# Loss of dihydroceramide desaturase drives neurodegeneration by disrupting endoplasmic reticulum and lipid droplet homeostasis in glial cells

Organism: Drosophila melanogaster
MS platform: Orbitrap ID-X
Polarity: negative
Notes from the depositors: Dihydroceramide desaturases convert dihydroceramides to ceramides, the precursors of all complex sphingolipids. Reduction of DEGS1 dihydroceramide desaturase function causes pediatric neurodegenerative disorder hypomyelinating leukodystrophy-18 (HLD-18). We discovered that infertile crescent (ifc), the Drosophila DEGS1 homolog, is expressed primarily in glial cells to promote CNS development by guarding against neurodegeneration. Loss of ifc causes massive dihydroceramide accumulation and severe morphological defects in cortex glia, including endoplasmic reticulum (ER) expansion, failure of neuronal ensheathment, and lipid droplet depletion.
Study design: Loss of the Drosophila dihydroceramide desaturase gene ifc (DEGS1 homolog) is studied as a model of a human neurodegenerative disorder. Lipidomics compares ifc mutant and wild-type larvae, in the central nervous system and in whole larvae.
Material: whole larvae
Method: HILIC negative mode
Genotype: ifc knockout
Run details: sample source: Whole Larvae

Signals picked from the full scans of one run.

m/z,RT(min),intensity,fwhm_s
116.929,0.15,3.2e5,3
94.981,0.17,9.5e5,4
93.010,0.17,3.1e5,9
94.981,0.18,9.2e5,2
135.945,0.19,2.4e5,33
94.981,0.26,9.3e5,8
93.010,0.30,2.9e5,3
94.981,0.40,7.6e5,5
93.010,0.43,3.0e5,4
94.981,0.44,7.7e5,4
93.010,0.49,3.1e5,5
94.981,0.53,8.3e5,7
93.010,0.53,3.2e5,6
93.010,0.54,2.8e5,2
94.981,0.61,7.6e5,4
93.010,0.61,2.9e5,3
94.981,0.75,9.3e5,7
93.009,0.75,3.8e5,5
94.981,0.77,8.2e5,2
93.010,0.77,3.2e5,3
298.943,0.79,4.9e5,4
325.184,0.79,3.5e5,4
339.199,0.79,2.6e5,4
311.169,0.79,2.5e5,4
745.503,0.79,2.4e5,4
94.981,0.79,9.3e5,8
805.486,0.80,3.5e5,2
227.202,0.81,1.4e7,1
786.531,0.82,5.3e5,6
758.498,0.82,3.7e5,5
835.531,0.82,2.1e5,4
293.176,0.83,1.6e6,4
311.295,0.83,3.3e5,4
236.105,0.83,2.5e5,5
191.634,0.84,7.7e5,5
204.642,0.84,6.2e5,5
255.233,0.84,1.8e7,3
202.085,0.84,6.3e5,6
807.504,0.84,3.3e5,7
758.500,0.84,2.6e5,5
269.249,0.84,2.6e5,6
297.243,0.84,2.2e5,5
227.202,0.85,8.1e7,6
225.186,0.85,4.0e7,5
253.218,0.85,1.5e7,6
281.249,0.85,1.3e7,6
362.244,0.85,6.0e6,6
283.264,0.85,5.0e6,5
279.233,0.85,3.8e6,5
833.521,0.85,7.8e5,6
202.071,0.85,6.9e5,3
241.217,0.85,6.6e5,6
859.536,0.85,6.5e5,5
805.490,0.85,5.8e5,5
831.504,0.85,4.6e5,4
239.202,0.85,4.2e5,4
410.291,0.85,4.1e5,6
277.217,0.85,4.0e5,5
173.488,0.85,3.8e5,4
202.067,0.85,2.8e5,5
779.474,0.85,2.7e5,6
383.263,0.85,2.1e5,5
213.186,0.86,1.1e7,5
177.112,0.86,1.1e6,2
190.627,0.86,9.7e5,5
197.155,0.86,6.9e5,5
857.521,0.86,2.4e5,6
183.619,0.86,2.1e5,3
199.171,0.87,2.1e7,5
202.084,0.87,7.1e5,4
192.136,0.87,2.3e5,5
211.170,0.87,2.1e5,6
342.228,0.87,2.3e7,5
382.260,0.87,9.7e5,5
209.191,0.87,9.1e5,5
384.275,0.87,4.9e5,6
831.506,0.87,3.2e5,2
185.155,0.87,2.3e5,4
354.228,0.88,1.4e7,4
170.611,0.88,1.1e7,5
340.212,0.88,6.9e6,4
356.244,0.88,5.8e6,4
328.213,0.88,3.3e6,4
156.595,0.88,2.3e6,2
171.139,0.88,1.0e6,6
143.108,0.88,6.3e5,2
353.220,0.88,3.8e5,4
339.205,0.88,3.7e5,4
241.181,0.88,3.2e5,5
191.128,0.88,2.9e5,5
202.088,0.88,2.8e5,3
223.171,0.88,2.1e5,6
176.611,0.89,8.1e6,5
177.619,0.89,4.6e6,5
163.603,0.89,1.7e6,4
169.603,0.89,1.3e6,4
202.072,0.89,8.7e5,3
173.489,0.89,3.4e5,5
202.069,0.89,3.0e5,8
157.123,0.89,6.6e6,4
129.056,0.89,2.2e6,2
207.175,0.89,5.2e5,4
200.057,0.89,4.9e5,3
227.210,0.89,3.8e5,6
128.035,0.89,3.0e5,18
202.087,0.89,2.9e5,6
146.046,0.89,2.3e5,5
314.197,0.90,9.1e6,5
129.056,0.92,2.7e6,3
595.291,0.93,4.2e5,3
597.306,0.94,8.5e5,4
595.289,0.94,4.4e5,4
593.274,0.94,4.2e5,4
569.274,0.94,4.2e5,3
129.092,0.94,2.5e5,6
187.098,0.95,8.7e5,3
131.071,0.96,5.1e5,2
115.076,0.97,5.3e5,5
115.040,0.99,9.7e5,4
714.509,0.99,5.3e5,5
686.478,1.00,4.2e5,5
712.494,1.00,2.7e5,5
688.493,1.00,2.6e5,5
225.186,1.02,7.4e6,4
94.981,1.02,1.0e6,13
202.079,1.02,4.4e5,24
283.264,1.03,7.2e6,5
417.322,1.03,5.1e5,4
239.060,1.04,5.1e5,5
223.029,1.04,4.9e5,5
205.160,1.04,1.4e6,5
115.040,1.06,2.6e5,3
117.056,1.06,2.5e5,4
121.030,1.09,4.3e6,4
144.045,1.10,5.0e6,2
790.526,1.10,4.2e5,6
818.557,1.10,3.9e5,5
792.541,1.10,2.4e5,4
165.041,1.11,6.6e5,4
99.009,1.11,2.4e5,5
188.035,1.12,4.7e6,4
121.030,1.12,3.1e6,4
129.056,1.12,2.1e5,3
144.046,1.12,5.8e6,4
94.981,1.15,8.9e5,2
151.040,1.15,8.8e6,1
151.040,1.17,1.2e7,4
152.043,1.17,1.1e6,4
478.294,1.17,6.9e5,4
87.045,1.17,2.7e5,3
93.035,1.17,2.4e5,4
103.040,1.18,2.3e5,2
256.037,1.19,2.4e5,4
452.278,1.20,2.3e6,3
144.012,1.20,1.2e6,3
100.023,1.20,8.4e5,3
450.263,1.20,8.0e5,3
121.030,1.20,5.6e5,2
227.140,1.21,3.5e5,4
122.025,1.21,1.7e6,3
103.040,1.21,2.8e5,2
424.247,1.21,2.2e5,2
87.009,1.22,3.1e6,2
178.087,1.22,3.4e5,2
87.009,1.23,3.7e6,2
277.123,1.23,2.9e5,2
73.029,1.24,1.2e6,2
94.981,1.24,7.4e5,3
132.012,1.24,6.1e5,2
133.051,1.24,5.3e5,2
393.059,1.24,4.4e5,2
219.107,1.24,4.2e5,2
89.024,1.24,2.4e7,2
87.009,1.24,1.9e6,2
90.028,1.24,8.7e5,3
194.082,1.25,4.9e6,7
231.007,1.25,2.7e5,3
128.035,1.26,1.1e6,4
187.042,1.26,1.1e6,2
186.046,1.26,2.7e5,3
89.024,1.27,1.9e7,2
94.981,1.27,6.1e5,3
89.024,1.28,7.1e6,5
89.024,1.29,5.5e6,2
94.981,1.35,6.8e5,4
75.009,1.35,6.4e5,2
94.981,1.38,6.6e5,3
75.009,1.39,7.1e5,5
89.025,1.40,1.7e6,2
93.010,1.40,2.5e5,3
89.024,1.41,2.1e6,8
94.981,1.42,6.6e5,3
75.009,1.43,6.8e5,4
93.009,1.47,3.3e5,6
89.025,1.49,1.5e6,2
75.009,1.49,5.3e5,3
87.009,1.49,3.8e5,2
93.010,1.49,3.3e5,2
75.009,1.51,4.8e5,3
94.981,1.51,8.1e5,6
194.082,1.56,3.0e6,10
93.010,1.56,4.5e5,4
87.009,1.57,8.5e5,5
135.945,1.57,2.7e5,4
93.009,1.58,4.9e5,2
87.009,1.59,8.5e5,2
144.045,1.59,5.6e5,7
188.036,1.59,4.3e5,4
89.024,1.61,1.7e6,8
87.009,1.61,8.9e5,2
194.082,1.62,4.8e6,4
87.009,1.63,7.6e5,2
122.025,1.65,2.2e5,6
89.024,1.66,2.7e6,2
93.009,1.67,5.9e5,7
94.981,1.68,6.5e5,7
194.082,1.68,6.6e6,4
89.025,1.68,3.5e6,2
87.009,1.68,5.2e5,6
94.981,1.72,7.4e5,5
93.009,1.72,6.6e5,4
136.943,1.72,2.3e5,5
116.929,1.73,5.9e5,11
478.295,1.73,4.3e5,4
452.279,1.74,1.0e6,3
135.945,1.74,5.3e5,12
129.019,1.74,4.1e5,2
73.030,1.74,3.5e5,3
83.025,1.74,3.1e5,2
194.082,1.75,6.5e7,2
389.172,1.75,1.6e6,2
227.140,1.75,5.5e5,2
192.067,1.75,5.0e5,2
191.083,1.75,3.9e5,2
647.370,1.75,3.9e5,2
450.263,1.75,3.7e5,3
202.079,1.75,3.4e5,2
230.059,1.75,3.2e5,2
202.085,1.75,2.2e5,2
89.024,1.75,6.3e7,2
132.012,1.75,1.3e6,2
355.097,1.75,3.4e5,2
217.120,1.75,2.8e5,2
166.018,1.75,2.7e5,2
117.019,1.75,2.6e5,2
284.114,1.75,2.4e5,3
213.125,1.75,2.2e5,3
179.035,1.76,8.9e5,2
151.040,1.76,5.2e5,3
89.024,1.77,6.8e7,2
90.028,1.77,2.5e6,4
89.024,1.78,6.0e7,3
218.103,1.79,3.7e6,4
187.042,1.79,1.9e6,4
186.046,1.79,4.5e5,4
88.041,1.79,3.0e5,4
208.062,1.79,2.7e5,3
103.040,1.80,2.2e5,4
181.051,1.80,4.5e5,3
89.024,1.81,2.5e7,3
94.981,1.81,7.2e5,2
89.024,1.82,1.6e7,2
128.035,1.83,4.5e5,2
93.009,1.86,3.6e5,3
94.981,1.87,1.0e6,5
393.059,1.87,7.2e5,6
155.010,1.87,2.1e5,8
89.024,1.88,3.8e6,3
128.035,1.88,1.4e6,2
93.009,1.88,3.5e5,6
128.035,1.90,1.8e6,2
128.035,1.93,2.0e6,3
89.025,1.95,2.2e6,2
93.009,1.95,2.9e5,3
89.024,1.98,2.8e6,5
94.981,1.98,9.3e5,3
194.046,1.98,8.5e5,9
128.035,2.01,1.5e6,9
231.007,2.01,3.6e5,4
204.030,2.01,2.8e5,6
89.024,2.02,2.1e6,2
224.057,2.03,2.6e5,4
89.025,2.04,1.9e6,3
94.981,2.04,9.2e5,4
111.020,2.05,2.9e5,7
89.024,2.05,2.1e6,6
194.046,2.05,7.5e5,2
231.006,2.05,4.3e5,2
204.030,2.05,2.6e5,7
151.040,2.07,3.5e5,16
231.007,2.10,4.2e5,9
224.057,2.10,3.3e5,4
89.024,2.11,1.7e6,3
94.981,2.13,9.3e5,3
224.057,2.14,3.0e5,6
93.035,2.15,3.7e5,11
93.009,2.15,3.2e5,7
89.024,2.17,1.4e6,11
94.981,2.17,9.0e5,4
93.035,2.17,3.4e5,3
137.024,2.19,7.3e5,3
128.035,2.21,1.3e6,5
94.981,2.21,9.0e5,2
93.009,2.21,3.1e5,2
93.035,2.24,3.4e5,8
135.945,2.24,2.1e5,8
94.981,2.25,8.3e5,2
224.057,2.27,2.9e5,9
128.035,2.28,1.2e6,4
94.981,2.29,9.3e5,11
89.024,2.36,9.0e5,6
128.035,2.38,8.4e5,9
93.009,2.40,3.2e5,7
224.057,2.41,2.6e5,8
255.089,2.41,2.4e5,10
134.047,2.42,2.2e5,3
89.025,2.44,7.1e5,2
94.981,2.46,8.3e5,4
89.024,2.46,7.4e5,5
137.024,2.46,2.1e5,9
94.981,2.48,9.1e5,11
93.009,2.48,3.3e5,4
135.945,2.48,2.9e5,27
89.025,2.52,6.1e5,3
134.047,2.52,3.8e5,11
128.035,2.53,3.7e5,3
93.010,2.53,3.2e5,2
224.057,2.53,2.5e5,13
128.035,2.61,3.0e5,3
94.981,2.65,7.5e5,11
93.009,2.70,3.3e5,3
111.020,2.74,8.2e5,2
134.895,2.74,3.1e5,31
89.024,2.75,5.0e5,6
128.035,2.75,2.6e5,2
243.062,2.78,2.5e6,11
94.981,2.78,7.9e5,4
135.945,2.78,2.7e5,7
111.020,2.79,9.6e5,4
89.025,2.79,4.0e5,2
279.039,2.80,5.2e6,12
94.981,2.80,6.6e5,2
244.066,2.80,2.4e5,10
128.035,2.81,2.8e5,8
93.009,2.83,4.4e5,11
202.079,2.83,3.8e5,12
94.981,2.85,6.3e5,2
89.024,2.85,4.0e5,2
94.981,2.87,6.2e5,3
89.024,2.88,3.4e5,3
135.031,2.91,5.2e5,12
94.981,2.92,5.2e5,5
89.024,2.92,3.1e5,5
135.945,2.92,2.1e5,9
89.024,2.99,2.4e5,6
93.009,3.02,3.3e5,5
128.035,3.02,2.3e5,9
93.009,3.11,3.5e5,6
89.024,3.15,2.3e5,10
93.009,3.17,3.4e5,3
128.035,3.19,2.5e5,9
94.981,3.20,4.4e5,10
226.997,3.20,4.2e5,16
151.026,3.21,2.3e5,3
151.026,3.25,5.9e5,4
94.981,3.30,4.2e5,3
93.009,3.31,3.6e5,12
226.997,3.33,5.8e5,10
94.981,3.37,4.0e5,5
151.026,3.38,1.1e6,8
93.010,3.39,3.3e5,5
151.026,3.39,1.0e6,3
164.072,3.42,1.9e6,15
226.997,3.42,6.0e5,4
94.981,3.42,3.9e5,2
94.981,3.47,3.7e5,3
226.997,3.50,6.3e5,4
94.981,3.50,3.6e5,2
94.981,3.57,3.5e5,2
94.981,3.59,3.5e5,4
128.035,3.62,2.4e5,13
94.981,3.63,3.3e5,3
130.087,3.64,3.6e5,5
226.997,3.66,9.3e5,10
267.074,3.67,1.8e6,3
130.087,3.68,7.5e5,2
94.981,3.68,3.5e5,4
94.981,3.70,3.3e5,2
226.997,3.71,1.1e6,5
228.994,3.71,3.6e5,22
267.074,3.75,5.8e6,5
130.087,3.77,2.5e6,4
226.997,3.77,9.5e5,5
267.074,3.79,7.4e6,9
303.050,3.81,1.6e6,13
94.981,3.81,3.2e5,2
128.035,3.81,2.8e5,9
202.079,3.81,2.6e5,27
130.087,3.84,3.6e6,6
130.087,3.87,3.4e6,2
